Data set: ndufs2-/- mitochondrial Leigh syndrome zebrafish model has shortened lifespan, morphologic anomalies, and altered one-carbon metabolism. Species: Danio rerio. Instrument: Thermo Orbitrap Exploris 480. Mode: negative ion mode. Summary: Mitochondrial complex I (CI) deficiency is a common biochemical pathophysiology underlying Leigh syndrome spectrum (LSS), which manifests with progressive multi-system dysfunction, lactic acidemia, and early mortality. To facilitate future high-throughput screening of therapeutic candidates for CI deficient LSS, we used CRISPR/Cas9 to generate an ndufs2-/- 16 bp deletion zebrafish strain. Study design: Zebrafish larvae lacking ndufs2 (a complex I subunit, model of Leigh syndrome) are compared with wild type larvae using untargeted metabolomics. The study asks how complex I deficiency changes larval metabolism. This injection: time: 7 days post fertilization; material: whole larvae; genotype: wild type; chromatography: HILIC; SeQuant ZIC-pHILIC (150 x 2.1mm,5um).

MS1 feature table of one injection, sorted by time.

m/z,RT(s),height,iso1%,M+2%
418.081,463,2.3e5,-,-
912.053,463,1.7e5,-,-
519.080,463,1.7e5,-,-
541.057,465,7.4e5,-,-
156.998,465,4.5e5,-,-
1060.047,465,3.3e5,-,-
316.035,465,2.9e5,-,-
222.135,465,2.8e5,-,-
209.990,465,2.4e5,-,-
245.115,465,2.1e5,-,-
200.020,465,1.8e5,-,-
255.197,465,1.4e5,-,-
365.136,466,9.1e5,22,-
207.030,466,7.1e5,-,-
181.039,466,6.9e5,-,-
270.077,466,5.7e5,-,-
263.071,466,5.3e5,-,-
490.151,466,4.8e5,-,-
125.036,466,2.4e5,-,-
211.002,466,1.9e5,-,-
341.109,468,1.1e6,-,-
109.041,468,9.4e5,-,-
912.133,468,4.8e5,-,-
1037.148,468,4.3e5,-,-
308.033,468,3.9e5,-,-
199.002,468,3.8e5,-,-
487.179,468,3.4e5,-,-
101.072,468,3.4e5,-,-
401.131,468,3.3e5,-,-
188.068,468,2.9e5,-,-
618.937,468,2.5e5,-,-
218.995,468,2.3e5,-,-
84.046,468,2.1e5,-,-
233.104,468,2.0e5,-,-
553.159,468,1.7e5,-,-
116.935,468,1.3e5,-,-
377.090,469,1.2e6,-,-
248.060,469,1.1e6,-,-
377.086,469,1.0e6,-,-
146.059,469,9.3e5,-,-
292.059,469,8.5e5,-,-
379.136,469,7.0e5,-,-
928.408,469,5.8e5,83,-
240.074,469,4.7e5,-,-
291.132,469,4.2e5,-,-
934.115,469,3.7e5,-,-
130.088,469,3.6e5,-,-
376.094,469,3.5e5,-,-
379.083,469,3.4e5,-,-
205.018,469,3.3e5,-,-
665.070,469,3.2e5,-,-
129.039,469,2.7e5,-,-
282.066,469,2.6e5,-,-
257.240,469,2.6e5,-,-
243.039,469,2.2e5,-,-
451.127,469,2.0e5,-,-
166.030,469,1.6e5,-,-
163.040,469,1.6e5,-,-
196.000,469,1.5e5,-,-
305.046,470,1.2e6,-,-
576.032,470,7.5e5,-,-
313.114,470,7.4e5,-,-
203.021,470,7.3e5,-,-
227.065,470,7.1e5,-,-
808.173,470,5.8e5,26,-
201.077,470,3.5e5,-,-
329.088,470,2.5e5,-,-
242.035,470,2.5e5,-,-
319.079,470,2.2e5,-,-
408.012,470,2.2e5,-,-
687.052,470,2.1e5,-,-
359.169,470,1.6e5,-,-
229.072,470,1.5e5,-,-
217.072,470,1.5e5,-,-
297.281,470,1.3e5,-,-
809.100,472,1.1e6,22,-
698.080,472,1.1e6,23,29
259.005,472,7.2e5,-,-
253.218,472,7.0e5,-,-
720.062,472,6.8e5,16,27
350.103,472,4.5e5,-,-
578.029,472,4.0e5,-,-
825.074,472,3.5e5,-,-
113.000,472,3.2e5,-,-
736.036,472,2.7e5,-,-
830.155,472,2.4e5,-,-
342.113,472,1.6e5,-,-
956.097,472,1.3e5,-,-
140.072,472,1.1e5,-,-
269.213,473,7.5e5,-,-
94.981,473,5.6e5,-,-
402.022,473,4.4e5,-,-
384.011,473,3.4e5,-,-
345.077,473,3.2e5,-,-
348.088,473,3.0e5,-,-
346.072,473,2.6e5,-,-
228.010,473,2.3e5,-,-
255.237,473,2.0e5,-,-
103.040,473,2.0e5,-,-
404.018,473,1.9e5,-,-
271.228,473,1.9e5,-,-
818.594,473,1.7e5,-,-
417.323,473,1.5e5,-,-
184.062,473,1.5e5,-,-
327.234,473,1.5e5,-,-
669.205,473,1.4e5,-,-
157.062,473,1.2e5,-,-
403.018,475,1.5e6,9,8
385.008,475,1.4e6,11,-
231.099,475,1.4e6,-,-
208.935,475,1.0e6,-,-
111.009,475,8.4e5,-,-
226.013,475,6.9e5,-,-
411.110,475,6.6e5,-,-
145.015,475,6.6e5,-,-
229.997,475,4.9e5,-,-
210.932,475,4.2e5,-,-
319.047,475,3.7e5,-,-
969.977,475,3.7e5,76,-
297.973,475,3.5e5,-,-
319.028,475,2.5e5,-,-
144.002,475,2.4e5,-,-
547.121,475,2.1e5,-,-
176.057,475,1.8e5,-,-
306.049,475,1.7e5,-,-
123.020,475,1.7e5,-,-
223.062,475,1.6e5,-,-
532.275,475,1.5e5,-,-
684.085,475,1.5e5,-,-
327.182,475,1.5e5,-,-
580.166,475,1.2e5,-,-
196.073,476,1.2e6,10,-
113.036,476,1.2e6,-,-
114.020,476,6.6e5,-,-
206.032,476,5.1e5,-,-
562.037,476,3.3e5,-,-
299.025,476,3.2e5,-,-
95.025,476,3.0e5,-,-
372.117,476,2.3e5,-,-
225.044,476,2.3e5,-,-
189.005,476,2.2e5,-,-
208.065,476,1.8e5,-,-
122.025,476,1.7e5,-,-
377.003,476,1.4e5,-,-
331.073,476,1.4e5,-,-
134.047,476,1.4e5,-,-
294.030,478,8.6e5,-,-
325.116,478,5.9e5,-,-
278.043,478,4.9e5,-,-
259.094,478,4.8e5,-,-
299.098,478,4.7e5,-,-
395.084,478,4.6e5,-,-
182.032,478,3.5e5,-,-
213.050,478,2.5e5,-,-
585.272,478,2.5e5,-,-
323.074,478,2.3e5,-,-
154.948,478,2.2e5,-,-
473.163,478,1.8e5,-,-
266.071,478,1.6e5,-,-
251.024,478,1.6e5,-,-
305.063,478,1.5e5,-,-
230.998,478,1.4e5,-,-
169.087,478,1.4e5,-,-
309.171,478,1.4e5,-,-
210.983,479,1.4e6,-,-
172.958,479,9.3e5,-,-
307.068,479,8.0e5,-,-
161.057,479,6.6e5,-,-
628.788,479,5.8e5,53,-
249.056,479,4.0e5,-,-
412.032,479,3.9e5,-,-
224.972,479,3.3e5,-,-
232.925,479,2.3e5,-,-
471.106,479,2.2e5,-,-
378.105,479,1.7e5,-,-
767.293,479,1.5e5,-,-
283.260,479,1.2e5,-,-
157.015,479,1.2e5,-,-
200.050,480,1.7e6,6,-
264.055,480,1.2e6,12,-
254.016,480,1.2e6,-,-
300.040,480,7.5e5,-,-
175.021,480,4.5e5,-,-
148.062,480,4.0e5,-,-
686.101,480,3.2e5,-,-
236.005,480,2.9e5,-,-
282.253,480,2.8e5,-,-
221.067,480,2.5e5,-,-
942.421,480,1.9e5,95,-
475.056,480,1.9e5,-,-
230.067,480,1.5e5,-,-
203.024,480,1.4e5,-,-
298.248,480,1.3e5,-,-
387.075,482,1.9e6,16,-
121.030,482,1.5e6,-,-
272.089,482,1.2e6,25,-
431.092,482,1.1e6,12,11
166.023,482,1.0e6,-,-
275.089,482,6.3e5,-,-
808.120,482,5.4e5,33,-
